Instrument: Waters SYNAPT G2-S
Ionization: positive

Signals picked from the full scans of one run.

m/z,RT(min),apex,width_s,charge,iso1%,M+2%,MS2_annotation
129.015,0.56,1.8e4,12,-,-,-,
109.076,0.62,7.7e3,20,-,-,-,
114.066,0.70,3.1e5,20,-,-,-,
160.097,0.70,9.7e4,20,-,-,-,
138.055,0.70,6.8e4,20,-,-,-,
365.105,0.70,4.5e4,20,-,-,-,
118.086,0.70,2.0e4,17,-,-,-,
166.084,0.70,1.7e4,17,-,-,-,
182.058,0.70,1.0e4,17,-,-,-,
130.086,0.70,6.9e3,25,-,-,-,
129.066,0.70,4.2e3,20,-,-,-,
144.102,0.77,1.6e6,17,1,6,-,
212.103,0.77,1.6e4,17,-,-,-,
156.077,0.77,8.9e3,29,-,-,-,
124.087,0.77,5.2e3,17,-,-,-,
187.058,0.77,5.2e3,12,-,-,-,
314.085,0.77,4.4e3,12,-,-,-,
132.066,0.77,3.3e3,12,-,-,-,
267.058,0.85,9.7e3,13,-,-,-,
144.066,0.85,7.7e3,17,-,-,-,
153.066,0.85,7.5e3,22,-,-,-,
150.078,0.85,7.1e3,17,-,-,-,
217.130,0.85,5.3e3,13,-,-,-,
217.154,0.85,4.8e3,17,-,-,-,
283.042,0.85,3.3e3,13,-,-,-,
204.085,0.85,3.1e3,13,-,-,-,
166.072,0.90,2.0e4,12,1,9,-,
236.998,0.90,1.7e4,20,-,-,-,
142.086,0.90,1.2e4,17,-,-,-,
137.046,0.90,1.1e4,20,-,-,-,
204.123,0.90,8.4e3,12,-,-,-,
152.032,0.90,7.7e3,15,-,-,-,
142.938,0.90,2.5e3,17,-,-,-,
215.016,0.98,1.2e5,20,1,7,1,
393.982,0.98,1.4e4,15,-,-,-,
201.956,0.98,9.9e3,20,-,-,-,
423.006,0.98,9.6e3,15,-,-,-,
153.040,0.98,9.2e3,12,-,-,-,
130.050,0.98,5.9e3,25,-,-,-,
437.971,0.98,4.0e3,15,-,-,-,
415.963,0.98,3.7e3,15,-,-,-,
389.130,0.98,3.5e3,20,1,26,-,
313.064,0.98,2.6e3,15,-,-,-,
404.996,0.98,2.5e3,15,-,-,-,
110.035,0.98,2.4e3,15,-,-,-,
229.154,1.04,1.7e5,36,1,11,1,
367.149,1.04,2.9e4,20,1,21,3,
262.128,1.04,1.7e4,20,1,11,-,
231.145,1.04,6.9e3,20,-,-,-,
240.108,1.04,5.0e3,20,-,-,-,
247.107,1.04,4.0e3,20,-,-,-,
202.118,1.04,3.7e3,20,-,-,-,
353.083,1.04,2.8e3,23,-,-,-,
139.003,1.10,2.9e5,15,1,5,1,
157.013,1.10,6.6e4,15,1,6,1,C6H5O5+
160.108,1.10,3.0e4,12,-,-,-,
136.076,1.10,2.4e4,12,-,-,-,
168.029,1.10,2.1e4,25,-,-,-,
236.016,1.10,1.8e4,20,1,8,-,
123.044,1.10,1.5e4,15,-,-,-,
165.055,1.10,1.5e4,12,-,-,-,
119.049,1.10,1.4e4,12,-,-,-,
146.081,1.10,1.4e4,15,-,-,-,
182.081,1.10,1.2e4,15,1,9,-,
194.960,1.10,9.3e3,20,-,-,-,
147.044,1.10,9.1e3,23,-,-,-,
175.986,1.10,7.1e3,12,-,-,-,
235.118,1.10,6.2e3,15,-,-,-,
214.034,1.10,3.9e3,25,1,17,-,
196.024,1.10,3.9e3,20,-,-,-,
212.054,1.10,3.5e3,15,-,-,-,
215.138,1.10,3.1e3,20,-,-,-,
127.039,1.10,3.0e3,28,-,-,-,
100.076,1.10,2.9e3,28,-,-,-,
101.060,1.10,2.9e3,12,-,-,-,
150.970,1.10,2.7e3,15,-,-,-,
240.966,1.10,2.4e3,20,-,-,-,
344.058,1.18,1.4e4,16,1,15,-,
247.128,1.18,1.4e4,20,1,12,-,
262.037,1.18,1.1e4,13,-,-,-,
216.032,1.18,9.3e3,13,-,-,-,
284.019,1.18,8.0e3,13,-,-,-,
204.134,1.18,6.4e3,16,-,-,-,
268.969,1.18,5.0e3,16,-,-,-,
367.063,1.18,4.3e3,23,-,-,-,
204.063,1.18,4.0e3,25,-,-,-,
303.070,1.18,3.9e3,16,-,-,-,
306.001,1.18,3.7e3,13,-,-,-,
323.036,1.18,3.6e3,16,-,-,-,
230.102,1.18,2.8e3,28,-,-,-,
325.053,1.18,2.5e3,40,-,-,-,
143.033,1.18,2.5e3,16,-,-,-,
182.045,1.24,1.2e4,21,-,-,-,
231.083,1.24,8.0e3,20,-,-,-,
290.159,1.24,5.0e3,28,-,-,-,
241.154,1.32,3.0e4,28,1,12,-,
170.092,1.32,1.9e4,16,-,-,-,
222.037,1.32,1.5e4,21,1,9,-,
270.094,1.32,3.6e3,36,-,-,-,
244.019,1.32,3.2e3,16,-,-,-,
245.161,1.32,3.1e3,16,-,-,-,
300.107,1.37,4.4e4,13,1,14,-,
326.086,1.37,1.7e4,12,1,17,-,C14H16NO8+
136.039,1.37,1.4e4,16,-,-,-,
283.044,1.37,8.4e3,28,-,-,-,
150.055,1.37,3.8e3,20,-,-,-,
268.103,1.37,3.4e3,13,-,-,-,
136.062,1.37,3.3e3,16,-,-,-,
348.067,1.37,3.0e3,16,-,-,-,
153.066,1.45,9.4e4,15,1,6,-,
174.124,1.45,9.4e4,20,1,7,-,
173.079,1.45,2.8e4,15,-,-,-,
144.066,1.45,8.9e3,12,-,-,-,
330.059,1.45,4.7e3,15,-,-,-,
149.024,1.45,3.0e3,16,-,-,-,
104.071,1.45,2.6e3,15,-,-,-,
261.097,1.45,2.3e3,15,-,-,-,
182.067,1.51,2.5e4,12,-,-,-,C6H8N5O2+
168.063,1.51,8.5e3,16,-,-,-,
166.050,1.51,5.6e3,20,-,-,-,
184.061,1.51,3.9e3,16,-,-,-,
148.039,1.51,2.4e3,33,-,-,-,
343.062,1.57,5.6e4,15,-,-,-,
276.143,1.57,2.8e4,12,-,-,-,
341.047,1.57,2.5e4,23,1,13,-,
257.113,1.57,1.4e4,12,-,-,-,C11H17N2O5+
239.100,1.57,1.4e4,15,-,-,-,
182.079,1.57,1.1e4,15,-,-,-,
167.032,1.57,6.7e3,20,-,-,-,
145.049,1.57,5.9e3,15,-,-,-,
365.044,1.57,5.1e3,12,-,-,-,
142.086,1.57,5.1e3,15,-,-,-,
301.054,1.57,4.7e3,12,-,-,-,
232.063,1.57,3.4e3,20,-,-,-,
359.036,1.57,3.3e3,12,-,-,-,
157.076,1.57,2.6e3,23,-,-,-,
260.149,1.65,1.2e4,16,-,-,-,
407.114,1.65,1.2e4,12,-,-,-,
203.081,1.65,1.1e4,29,-,-,-,C11H11N2O2+
167.056,1.65,1.0e4,13,-,-,-,
186.998,1.65,9.1e3,17,-,-,-,
183.051,1.65,8.3e3,20,-,-,-,
152.032,1.65,5.3e3,29,-,-,-,
218.138,1.65,3.5e3,20,-,-,-,
227.125,1.65,3.3e3,29,-,-,-,
286.128,1.70,4.8e5,13,-,-,-,
125.023,1.70,1.5e5,17,1,6,-,
205.049,1.70,3.6e4,29,-,-,-,
262.164,1.70,2.9e4,17,-,-,-,
209.044,1.70,2.3e4,13,-,-,-,
180.981,1.70,1.3e4,17,-,-,-,
180.102,1.70,4.4e3,29,-,-,-,
311.073,1.70,3.5e3,25,-,-,-,
226.986,1.70,3.5e3,17,-,-,-,
244.061,1.70,3.1e3,25,-,-,-,
290.159,1.78,8.6e4,13,1,13,-,
231.084,1.78,5.0e4,17,-,-,-,
139.003,1.78,3.5e4,17,-,-,-,
346.222,1.78,1.8e4,17,-,-,-,
217.104,1.78,1.2e4,17,-,-,-,
150.055,1.78,8.1e3,25,-,-,-,
283.075,1.78,7.8e3,17,-,-,-,
181.072,1.78,6.9e3,17,-,-,-,
129.055,1.78,6.6e3,20,-,-,-,
313.089,1.78,4.9e3,12,-,-,-,
209.092,1.78,2.5e3,12,-,-,-,
120.081,1.84,4.6e5,13,-,-,-,
180.088,1.84,7.3e4,21,-,-,-,
166.086,1.84,5.0e4,17,1,10,-,
103.054,1.84,4.9e4,20,-,-,-,
302.159,1.84,4.9e4,12,-,-,-,
333.115,1.84,4.0e4,20,-,-,-,
256.117,1.84,2.2e4,17,-,-,-,
327.068,1.84,1.3e4,20,-,-,-,
221.092,1.84,1.3e4,29,-,-,-,
401.140,1.84,1.1e4,12,-,-,-,
154.050,1.84,9.6e3,17,-,-,-,
253.115,1.84,8.6e3,20,-,-,-,
169.097,1.84,8.4e3,17,-,-,-,
149.060,1.84,6.3e3,17,-,-,-,
192.065,1.84,6.0e3,17,-,-,-,
131.050,1.84,5.0e3,25,-,-,-,
184.097,1.84,4.5e3,20,-,-,-,
174.055,1.84,4.1e3,49,-,-,-,
325.052,1.84,3.9e3,25,-,-,-,
366.176,1.84,3.6e3,29,-,-,-,
127.039,1.84,3.6e3,49,-,-,-,
353.084,1.84,3.5e3,32,-,-,-,
170.081,1.84,3.3e3,17,-,-,-,
213.074,1.84,2.7e3,17,-,-,-,
201.075,1.84,2.7e3,17,-,-,-,
269.057,1.84,2.5e3,37,-,-,-,
138.054,1.84,2.4e3,37,-,-,-,
270.109,1.92,6.3e5,12,1,12,-,
132.045,1.92,7.7e4,12,1,9,-,
148.112,1.92,7.0e4,20,-,-,-,
171.063,1.92,2.7e4,20,-,-,-,
253.083,1.92,2.1e4,16,-,-,-,
367.062,1.92,1.5e4,20,-,-,-,
223.095,1.92,1.3e4,16,-,-,-,
240.123,1.92,1.1e4,20,-,-,-,
157.084,1.92,8.7e3,24,-,-,-,
381.078,1.92,6.1e3,20,1,42,-,
274.164,1.92,5.5e3,16,-,-,-,
192.102,1.92,5.3e3,24,-,-,-,
194.117,1.92,4.6e3,17,-,-,-,
140.034,1.92,3.7e3,20,-,-,-,
286.104,1.92,3.1e3,29,-,-,-,
213.123,1.92,2.9e3,20,-,-,-,
188.071,1.98,3.0e5,20,-,-,-,
146.060,1.98,1.4e5,12,1,9,-,
247.128,1.98,9.6e4,12,-,-,-,
121.029,1.98,8.0e4,17,-,-,-,
201.123,1.98,4.7e4,12,-,-,-,
144.081,1.98,4.4e4,29,-,-,-,
205.097,1.98,4.1e4,20,-,-,-,
118.065,1.98,3.8e4,17,-,-,-,
360.200,1.98,3.1e4,12,-,-,-,
399.124,1.98,1.9e4,12,-,-,-,
170.060,1.98,1.8e4,24,-,-,-,
255.134,1.98,1.5e4,12,-,-,-,
143.072,1.98,1.1e4,16,-,-,-,
286.139,1.98,9.3e3,12,-,-,-,
136.039,1.98,8.6e3,12,-,-,-,
229.118,1.98,8.1e3,17,-,-,-,
132.081,1.98,7.3e3,17,-,-,-,
277.116,1.98,6.7e3,25,-,-,-,
115.054,1.98,5.5e3,17,-,-,-,
344.205,1.98,5.5e3,12,-,-,-,
243.082,1.98,4.9e3,25,-,-,-,
167.070,1.98,4.6e3,49,-,-,-,
139.039,1.98,4.6e3,16,-,-,-,
160.076,1.98,3.5e3,29,-,-,-,
238.106,1.98,3.5e3,20,-,-,-,
284.112,1.98,3.4e3,32,-,-,-,
267.133,1.98,3.2e3,20,-,-,-,
156.077,1.98,2.7e3,32,-,-,-,
211.108,1.98,2.6e3,29,-,-,-,
108.044,1.98,2.5e3,24,-,-,-,
211.058,2.04,1.2e5,16,-,-,-,
151.039,2.04,1.1e5,12,-,-,-,
316.175,2.04,1.1e5,12,-,-,-,
385.146,2.04,5.3e4,16,1,17,-,
337.052,2.04,4.2e4,20,-,-,-,
162.055,2.04,3.9e4,16,-,-,-,
281.149,2.04,1.5e4,24,-,-,-,
123.044,2.04,1.1e4,25,-,-,-,
309.141,2.04,1.0e4,12,-,-,-,
245.099,2.04,9.1e3,25,-,-,-,
235.107,2.04,9.0e3,16,-,-,-,
255.084,2.04,4.7e3,20,-,-,-,
325.125,2.04,4.6e3,25,-,-,-,
401.118,2.04,4.0e3,25,-,-,-,
164.070,2.04,3.8e3,25,-,-,-,
117.070,2.04,3.7e3,20,-,-,-,
224.091,2.04,3.4e3,25,-,-,-,
209.115,2.04,2.9e3,36,-,-,-,
196.096,2.04,2.9e3,32,-,-,-,
187.109,2.04,2.9e3,49,-,-,-,
279.094,2.04,2.6e3,65,-,-,-,
245.079,2.04,2.5e3,29,-,-,-,
194.081,2.04,2.4e3,32,-,-,-,
317.120,2.12,8.4e4,17,-,-,-,
153.055,2.12,4.4e4,17,-,-,-,
288.180,2.12,4.4e4,20,-,-,-,
125.060,2.12,2.0e4,29,-,-,-,
177.054,2.12,1.5e4,20,1,13,-,
346.222,2.12,1.1e4,12,-,-,-,
195.065,2.12,1.0e4,29,-,-,-,
210.113,2.12,7.3e3,12,-,-,-,
197.128,2.12,6.1e3,17,-,-,-,
439.156,2.12,6.1e3,29,-,-,-,
116.071,2.12,5.0e3,46,-,-,-,
327.141,2.12,5.0e3,17,-,-,-,
387.161,2.12,4.5e3,36,-,-,-,
151.075,2.12,4.4e3,17,-,-,-,
403.156,2.12,4.1e3,20,-,-,-,
156.102,2.12,4.0e3,20,-,-,-,
208.097,2.12,3.8e3,37,-,-,-,
441.171,2.12,3.3e3,49,-,-,-,
215.088,2.12,3.2e3,25,-,-,-,
192.066,2.18,9.8e3,20,-,-,-,
443.187,2.18,8.3e3,17,-,-,-,
391.156,2.18,5.8e3,17,-,-,-,
427.156,2.18,3.9e3,34,-,-,-,
271.097,2.18,3.6e3,20,-,-,-,
300.180,2.18,3.4e3,25,-,-,-,
145.029,2.18,2.7e3,20,-,-,-,
253.105,2.18,2.5e3,20,-,-,-,
395.094,2.27,8.9e4,17,-,-,-,
219.063,2.27,2.6e4,20,-,-,-,
330.191,2.27,2.4e4,22,-,-,-,
342.190,2.27,2.2e4,29,-,-,-,
175.086,2.27,2.0e4,33,-,-,-,
134.060,2.27,1.8e4,17,-,-,-,
137.060,2.27,1.4e4,17,-,-,-,
401.141,2.27,1.1e4,17,-,-,-,
179.070,2.27,9.6e3,20,-,-,-,
225.073,2.27,9.1e3,20,-,-,-,
427.192,2.27,8.9e3,32,-,-,-,
320.116,2.27,8.5e3,24,-,-,-,
381.114,2.27,6.4e3,29,-,-,-,
133.101,2.27,6.2e3,17,-,-,-,
330.227,2.27,6.1e3,20,-,-,-,
197.080,2.27,5.8e3,24,-,-,-,
425.141,2.27,5.4e3,32,-,-,-,
119.086,2.27,4.0e3,50,-,-,-,
379.099,2.27,3.7e3,24,-,-,-,
311.146,2.27,3.5e3,37,-,-,-,
161.096,2.27,2.4e3,41,-,-,-,
254.115,2.32,3.4e6,17,1,13,-,Triamterene; C12H11N7 [M+H]+
287.100,2.32,1.6e6,17,-,-,-,C13H16N2O4 [M+Na]+
130.050,2.32,1.2e6,12,-,-,-,
265.117,2.32,7.5e5,12,-,-,-,
248.092,2.32,2.2e5,49,-,-,-,
136.076,2.32,1.6e5,20,-,-,-,
129.066,2.32,1.5e5,17,-,-,-,
247.108,2.32,1.2e5,25,-,-,-,
147.077,2.32,7.9e4,12,-,-,-,
220.097,2.32,2.7e4,12,-,-,-,
340.175,2.32,1.4e4,20,1,21,-,
243.134,2.32,1.1e4,25,-,-,-,
304.078,2.32,5.1e3,29,-,-,-,
207.065,2.32,4.4e3,44,-,-,-,
214.086,2.32,3.6e3,17,-,-,-,
118.065,2.41,2.2e5,16,1,8,-,
202.048,2.41,1.4e5,24,-,-,-,
319.126,2.41,1.4e5,24,-,-,-,
105.034,2.41,9.2e4,12,-,-,-,
123.044,2.41,1.9e4,16,-,-,-,
133.065,2.41,1.4e4,20,-,-,-,
248.090,2.41,9.8e3,24,-,-,-,
397.109,2.41,9.6e3,20,-,-,-,
241.105,2.41,9.1e3,62,-,-,-,
152.071,2.41,8.5e3,17,-,-,-,
180.065,2.41,8.0e3,16,-,-,-,
175.075,2.41,5.4e3,24,-,-,-,
385.110,2.41,4.9e3,20,-,-,-,
309.083,2.41,4.7e3,17,-,-,-,
309.131,2.41,4.5e3,29,-,-,-,
340.102,2.41,4.4e3,41,-,-,-,
467.187,2.41,4.0e3,24,-,-,-,
221.078,2.41,3.6e3,32,-,-,-,
193.086,2.41,3.3e3,32,-,-,-,
174.022,2.41,2.6e3,20,-,-,-,
262.106,2.41,2.5e3,44,-,-,-,
209.080,2.41,2.3e3,32,-,-,-,
130.066,2.47,9.3e4,17,1,8,-,
274.068,2.47,3.2e4,24,-,-,-,
158.060,2.47,1.7e4,41,-,-,-,
395.130,2.47,1.2e4,20,-,-,-,
285.130,2.47,1.1e4,25,-,-,-,
326.196,2.47,8.9e3,17,-,-,-,
425.177,2.47,7.9e3,24,1,19,-,
229.104,2.47,6.3e3,17,-,-,-,
443.187,2.47,6.0e3,25,-,-,-,
165.091,2.47,4.4e3,25,-,-,-,
179.106,2.47,4.3e3,25,-,-,-,
183.101,2.47,2.8e3,46,-,-,-,
283.115,2.52,7.5e4,20,-,-,-,
107.049,2.52,1.5e4,15,-,-,-,
323.073,2.52,1.4e4,32,-,-,-,
237.073,2.52,9.3e3,15,-,-,-,
316.212,2.52,7.2e3,15,-,-,-,
350.085,2.52,6.1e3,25,-,-,-,
469.203,2.52,3.4e3,44,-,-,-,
225.110,2.61,3.9e4,17,-,-,-,
146.060,2.61,2.6e4,17,-,-,-,
239.089,2.61,2.3e4,17,1,12,-,
302.196,2.61,1.8e4,17,-,-,-,
235.131,2.61,1.1e4,17,-,-,-,
177.127,2.61,9.6e3,22,-,-,-,
367.135,2.61,5.9e3,20,-,-,-,
365.120,2.61,4.8e3,25,-,-,-,
263.090,2.61,4.6e3,20,-,-,-,
269.135,2.61,4.1e3,37,-,-,-,
149.096,2.61,3.2e3,54,-,-,-,
371.130,2.61,3.2e3,34,-,-,-,
181.085,2.61,2.5e3,37,-,-,-,
273.095,2.61,2.4e3,34,-,-,-,
369.151,2.66,2.5e5,17,-,-,-,
135.044,2.66,2.4e4,17,-,-,-,
328.211,2.66,1.3e4,25,-,-,-,
135.117,2.66,6.9e3,17,-,-,-,
107.086,2.66,4.6e3,17,-,-,-,
306.097,2.66,4.1e3,17,-,-,-,
288.084,2.74,3.3e4,25,1,16,-,
294.170,2.74,7.1e3,36,-,-,-,
423.161,2.74,5.9e3,29,-,-,-,
387.125,2.74,5.8e3,22,-,-,-,
266.102,2.74,4.9e3,29,-,-,-,
374.084,2.80,8.6e4,17,-,-,-,
130.065,2.80,6.9e4,17,1,8,-,
177.055,2.80,2.2e4,20,-,-,-,
199.021,2.80,2.1e4,17,-,-,-,
235.169,2.80,2.0e4,20,1,14,-,
105.034,2.80,1.4e4,17,-,-,-,
383.130,2.80,1.2e4,29,-,-,-,
451.192,2.80,7.4e3,17,1,22,-,
429.209,2.80,5.2e3,29,-,-,-,
